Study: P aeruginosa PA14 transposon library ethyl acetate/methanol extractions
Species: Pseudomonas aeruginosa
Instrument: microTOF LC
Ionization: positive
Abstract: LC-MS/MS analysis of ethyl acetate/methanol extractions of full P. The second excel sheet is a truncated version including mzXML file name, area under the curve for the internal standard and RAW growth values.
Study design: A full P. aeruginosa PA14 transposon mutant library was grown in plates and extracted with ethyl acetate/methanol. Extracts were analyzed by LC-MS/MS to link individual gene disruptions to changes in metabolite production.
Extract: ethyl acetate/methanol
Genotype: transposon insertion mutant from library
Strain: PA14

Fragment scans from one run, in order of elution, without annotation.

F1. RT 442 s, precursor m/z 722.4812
719.5430; 8%
686.4417; 12%
685.4427; 100%
676.7859; 4%
666.4453; 5%
664.4600; 14%
663.4528; 20%
636.6725; 7%
609.4060; 4%
608.4012; 21%
607.3898; 69%
578.5208; 5%
577.5341; 4%
569.9854; 5%
553.3280; 5%
552.3356; 27%
551.3271; 69%
537.7366; 4%
496.2659; 23%
495.2631; 64%
493.3585; 4%
440.2074; 22%
439.2069; 62%
394.2397; 4%
384.1397; 6%
383.1512; 21%
376.0647; 4%
363.2143; 5%
333.0326; 5%
307.1060; 5%
251.0492; 5%
155.0029; 5%

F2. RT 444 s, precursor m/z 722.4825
719.9957; 6%
686.4562; 7%
685.4341; 93%
683.4354; 5%
665.4666; 6%
664.4683; 18%
663.4479; 21%
608.4009; 22%
607.3914; 62%
579.5364; 5%
578.5241; 8%
577.5280; 5%
553.3436; 3%
552.3364; 26%
551.3318; 61%
529.6086; 5%
497.2655; 10%
496.2650; 19%
495.2644; 100%
446.6514; 4%
440.2115; 18%
439.1970; 31%
383.1342; 13%
363.1692; 5%
327.0931; 7%
247.2462; 4%
147.1147; 5%

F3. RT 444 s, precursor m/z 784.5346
726.4675; 7%
641.4424; 4%
608.3757; 5%
607.3691; 12%
571.3408; 4%
551.3016; 5%
496.2733; 4%
495.2525; 11%
397.3340; 4%
396.8894; 8%
383.1686; 4%
124.0918; 14%
123.1003; 17%
122.0980; 100%
116.1407; 5%
99.0758; 7%

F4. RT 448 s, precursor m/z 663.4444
660.5846; 3%
608.3958; 16%
607.3911; 27%
553.3328; 7%
552.3356; 14%
551.3261; 82%
543.2054; 3%
497.2670; 4%
496.2643; 25%
495.2642; 100%
495.0454; 3%
441.2099; 4%
440.2015; 12%
439.2009; 52%
384.1451; 6%
383.1409; 18%
363.1770; 7%
328.0681; 4%
327.0881; 11%
307.1129; 5%

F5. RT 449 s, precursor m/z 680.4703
677.4041; 23%
665.4427; 14%
664.4525; 22%
663.4526; 8%
609.4199; 11%
608.4036; 48%
607.3903; 80%
553.3271; 17%
552.3369; 38%
551.3312; 90%
497.2745; 17%
496.2745; 24%
495.2656; 100%
493.6707; 28%
465.4081; 11%
440.2028; 17%
439.2062; 98%
437.3384; 16%
384.1349; 8%
383.1315; 13%
363.1986; 12%
307.1064; 18%

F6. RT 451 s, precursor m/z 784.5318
781.5112; 9%
780.5070; 6%
663.4550; 5%
608.3828; 19%
607.4022; 7%
604.8661; 6%
579.4758; 5%
551.3258; 4%
495.2887; 10%
457.2896; 6%
453.2773; 8%
399.3501; 6%
386.3395; 6%
260.1907; 6%
258.1794; 8%
180.0834; 11%
124.0908; 9%
123.0938; 29%
122.0972; 100%

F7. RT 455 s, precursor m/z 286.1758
284.3256; 20%
284.1936; 15%
241.2499; 12%
240.2510; 12%
188.0709; 21%
187.0613; 11%
186.0570; 93%
175.0639; 100%
174.0533; 9%
147.0655; 11%
146.0597; 43%
95.0387; 15%

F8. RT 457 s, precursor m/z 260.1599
200.1051; 13%
188.0695; 30%
186.0912; 17%
184.0831; 18%
180.0152; 14%
175.0618; 100%
160.0754; 14%
147.0670; 63%
146.0656; 13%
133.0574; 14%

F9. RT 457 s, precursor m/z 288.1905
286.1825; 100%
240.2412; 11%
238.0431; 11%
201.0801; 10%
198.0905; 9%
188.0682; 20%
186.0555; 86%
185.1137; 12%
175.0621; 94%
172.0799; 14%
162.0540; 15%
159.0632; 28%
158.0576; 12%
147.0718; 17%
146.0579; 16%
132.0447; 16%
119.0717; 17%

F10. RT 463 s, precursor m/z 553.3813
551.6327; 7%
550.6235; 11%
315.1782; 4%
314.1839; 13%
313.1831; 100%
263.2005; 8%

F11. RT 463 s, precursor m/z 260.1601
258.2927; 16%
258.1753; 14%
245.1369; 14%
200.1505; 16%
198.0997; 15%
189.0746; 40%
188.0743; 20%
186.1600; 18%
176.0692; 24%
175.0641; 100%
159.0611; 56%
147.0628; 13%
145.0660; 20%
133.0722; 20%

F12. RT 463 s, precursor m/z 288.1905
286.1811; 78%
239.0278; 12%
202.0859; 14%
201.0804; 11%
188.0714; 23%
187.1227; 9%
186.0550; 68%
185.0966; 9%
184.0747; 15%
176.0783; 22%
175.0650; 100%
155.0670; 12%
147.0689; 17%
146.0715; 9%
118.0655; 11%

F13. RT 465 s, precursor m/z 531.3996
529.4082; 6%
528.3942; 5%
492.3420; 7%
362.1311; 6%
347.1869; 9%
346.2218; 7%
345.2083; 24%
273.1901; 5%
261.1692; 6%
221.1917; 5%
199.1599; 7%
177.0263; 6%
169.1939; 9%
159.0129; 16%
124.0897; 5%
111.1205; 23%
106.9978; 8%
106.0022; 15%
105.0012; 100%
86.9901; 8%
85.1041; 6%
83.0819; 6%
73.0302; 20%
71.0880; 7%

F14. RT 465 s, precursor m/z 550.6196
314.1852; 5%
313.1842; 100%
263.2009; 7%

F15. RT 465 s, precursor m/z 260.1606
260.1624; 100%
258.1453; 6%
214.0905; 6%
189.0722; 6%
188.0656; 5%
186.0779; 3%
176.0693; 5%
175.0623; 38%
173.0795; 7%
147.0690; 21%
146.0658; 6%
133.0502; 6%

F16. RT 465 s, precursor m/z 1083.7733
555.3935; 10%
554.3992; 25%
553.3954; 100%
314.1818; 9%
313.1833; 46%

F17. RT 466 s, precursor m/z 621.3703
619.3744; 7%
574.3794; 4%
555.4202; 5%
554.3853; 9%
553.4002; 21%
537.2516; 5%
527.3690; 5%
421.2284; 7%
315.1802; 8%
314.1836; 5%
313.1795; 100%
286.1857; 8%
263.2033; 5%
129.9148; 5%
94.0658; 13%
88.1173; 6%

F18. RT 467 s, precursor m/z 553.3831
551.6359; 22%
550.6346; 18%
315.1822; 3%
314.1861; 12%
313.1833; 100%
312.1715; 3%
298.3495; 4%
263.1982; 7%

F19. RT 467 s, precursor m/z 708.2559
685.2551; 7%
671.2076; 3%
670.2419; 8%
669.2377; 52%
668.2423; 34%
667.2426; 100%
653.1953; 4%
652.2130; 5%
651.2168; 9%
595.1567; 4%
546.8236; 3%
445.0335; 3%
435.1169; 4%
434.1335; 4%
433.1250; 10%
423.0228; 3%
419.9867; 3%
417.1099; 4%
415.1173; 4%
399.0957; 5%
385.0779; 3%
383.0804; 8%
361.1029; 5%
335.0740; 6%
333.0559; 4%
317.0333; 7%
315.0617; 4%
299.0224; 6%
279.1132; 4%
260.1668; 9%
185.1314; 3%

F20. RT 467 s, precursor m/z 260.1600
203.0831; 12%
202.0808; 12%
200.0786; 11%
198.0909; 11%
188.0720; 23%
186.0668; 24%
175.0645; 100%
172.0748; 11%
159.0730; 20%
158.0580; 9%
147.0723; 8%
146.0642; 23%

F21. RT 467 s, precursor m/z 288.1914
286.1808; 45%
240.2319; 11%
215.0914; 8%
202.0814; 13%
200.0515; 6%
188.0705; 13%
187.0705; 8%
186.0565; 35%
183.0644; 7%
177.0773; 9%
176.0743; 8%
175.0633; 100%
174.0601; 11%
172.0664; 8%
162.0576; 6%
159.0693; 15%
147.0727; 8%
146.0619; 9%
144.0393; 9%

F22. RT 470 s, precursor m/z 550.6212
550.6268; 100%
548.5457; 8%
316.1771; 6%
313.1917; 19%
312.1663; 8%
298.3502; 9%
288.1951; 8%
286.1799; 7%
123.1190; 7%

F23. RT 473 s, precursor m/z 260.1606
258.1512; 16%
216.1119; 19%
189.0846; 23%
188.0713; 33%
187.0582; 11%
176.0696; 23%
175.0629; 100%
159.0733; 13%
158.0582; 18%
148.0759; 11%
147.0734; 21%
146.0549; 16%
130.0677; 12%

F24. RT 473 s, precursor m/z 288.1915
288.1925; 100%
286.1823; 55%
241.2410; 5%
202.0879; 9%
200.0788; 6%
189.0852; 9%
188.0737; 4%
186.0534; 26%
176.0659; 9%
175.0634; 43%
174.0540; 6%
162.0660; 7%
159.0663; 16%
155.0594; 6%
150.0760; 8%
147.0600; 6%
146.0601; 16%
133.0505; 6%

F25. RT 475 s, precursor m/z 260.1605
258.1474; 28%
202.0764; 9%
188.0709; 8%
187.0447; 7%
186.0558; 19%
176.0781; 13%
175.0607; 100%
148.0759; 7%
147.0650; 18%
146.0618; 16%
133.0505; 8%
130.0677; 8%
91.0432; 12%

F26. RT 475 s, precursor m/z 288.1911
286.1824; 100%
240.2323; 5%
203.0925; 5%
202.0855; 16%
198.0913; 5%
188.0721; 19%
187.0534; 8%
186.0556; 34%
177.0691; 7%
176.0654; 5%
175.0615; 86%
174.0540; 7%
172.0667; 9%
162.0579; 9%
159.0374; 9%
147.0720; 8%
146.0560; 16%
109.0543; 5%
95.0826; 8%

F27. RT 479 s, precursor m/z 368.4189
366.3048; 40%
330.6665; 35%
324.3266; 100%
284.2919; 53%
234.0974; 56%
168.9706; 49%

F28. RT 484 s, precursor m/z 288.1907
286.1829; 100%
233.1234; 16%
191.0854; 14%
189.0706; 25%
188.0759; 16%
187.9790; 17%
187.0592; 39%
186.0493; 45%
184.0669; 22%
176.0446; 26%
175.0630; 80%
166.9716; 18%
159.0377; 16%
147.0696; 15%
132.0820; 23%
130.0753; 14%
121.1050; 17%
120.0831; 20%

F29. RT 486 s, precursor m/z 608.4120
606.4360; 41%
606.2825; 65%
589.4504; 62%
548.2875; 56%
525.7625; 71%
355.0762; 100%
284.1418; 79%
260.1515; 79%
225.1539; 71%
188.1539; 97%

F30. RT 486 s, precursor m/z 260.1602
258.1404; 16%
217.0975; 29%
188.0737; 44%
186.0526; 75%
181.0184; 27%
177.0695; 18%
176.0785; 39%
175.0639; 100%
162.0664; 18%
159.0672; 20%
148.0763; 18%
146.0552; 20%
130.0608; 25%

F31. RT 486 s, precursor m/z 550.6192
548.4816; 47%
547.3810; 98%
532.4630; 44%
511.4069; 60%
509.4052; 44%
426.2162; 49%
350.8323; 67%
298.3398; 100%
297.3355; 56%
286.1870; 62%
133.0655; 56%

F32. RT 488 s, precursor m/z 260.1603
258.1547; 13%
247.1280; 13%
202.0835; 23%
189.0817; 15%
188.0723; 52%
186.0626; 34%
184.0755; 13%
176.0649; 16%
175.0661; 100%
172.0670; 19%
162.0566; 20%
160.0763; 12%
159.0632; 18%
147.0696; 26%
146.0556; 17%
116.0524; 15%

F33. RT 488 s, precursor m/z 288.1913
286.1847; 96%
263.1001; 13%
210.0922; 14%
201.0813; 16%
198.0916; 25%
190.0822; 12%
189.0817; 24%
188.0698; 20%
186.0552; 100%
185.0800; 16%
176.0660; 22%
175.0624; 51%
174.0543; 18%
159.0698; 28%
156.0774; 18%
148.0762; 14%
147.0696; 35%
144.0857; 17%
130.0680; 18%
129.0523; 13%
118.0660; 18%

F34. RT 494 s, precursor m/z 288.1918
286.1826; 100%
214.0885; 19%
202.0849; 37%
201.0714; 10%
200.0673; 16%
199.1148; 13%
189.0721; 14%
188.0681; 23%
186.0558; 48%
184.0661; 16%
175.0614; 54%
172.0746; 15%
159.0816; 17%
147.0649; 11%
146.0658; 28%

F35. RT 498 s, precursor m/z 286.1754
286.1788; 83%
284.3255; 33%
283.2164; 14%
240.2310; 11%
233.9010; 13%
202.0935; 11%
201.0799; 9%
200.0688; 9%
199.0603; 14%
189.0891; 12%
188.0768; 21%
186.0529; 100%
184.0915; 14%
183.8927; 10%
175.0609; 43%
174.0607; 17%
172.0658; 16%
163.0974; 15%
159.0727; 12%
158.0654; 14%
146.0534; 20%

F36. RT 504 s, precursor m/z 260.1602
258.1531; 20%
245.1256; 17%
212.1462; 28%
202.0929; 20%
189.1000; 15%
188.0771; 23%
186.0855; 35%
176.0598; 38%
175.0600; 100%
162.0485; 19%
159.0701; 52%
147.0670; 29%
146.0622; 42%

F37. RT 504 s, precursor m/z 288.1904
286.1781; 100%
202.0839; 11%
201.0703; 10%
188.0645; 18%
187.0606; 8%
186.0545; 51%
184.0824; 17%
175.0580; 51%
174.0587; 20%
162.0485; 12%
147.0702; 8%
146.0609; 19%
133.0642; 9%

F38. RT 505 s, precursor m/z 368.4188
368.4236; 100%
327.1954; 3%
325.3073; 4%
324.3221; 11%
323.8718; 6%
291.1005; 4%
284.2960; 5%
175.0632; 6%
142.1627; 4%

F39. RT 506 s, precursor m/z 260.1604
260.1641; 100%
258.1420; 6%
200.0795; 4%
188.0700; 7%
187.0548; 5%
186.0596; 4%
177.0760; 3%
176.0704; 12%
175.0598; 67%
174.0525; 5%
172.0736; 6%
161.0600; 4%
159.0727; 5%
158.0648; 4%
147.0713; 9%
146.0641; 8%
133.0567; 9%

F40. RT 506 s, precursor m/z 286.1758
286.1799; 100%
284.3245; 12%
284.1924; 5%
270.1692; 3%
241.2290; 5%
240.2301; 35%
240.1413; 5%
226.1185; 5%
214.0857; 6%
212.1089; 6%
202.0845; 5%
201.0701; 4%
200.0746; 13%
189.0853; 7%
188.0711; 16%
187.0552; 12%
186.0552; 78%
184.0702; 6%
183.0804; 4%
175.0607; 38%
174.0555; 7%
170.1060; 5%
163.0479; 4%
162.0565; 5%
159.0681; 19%
146.0572; 20%
144.0765; 5%
130.0593; 5%
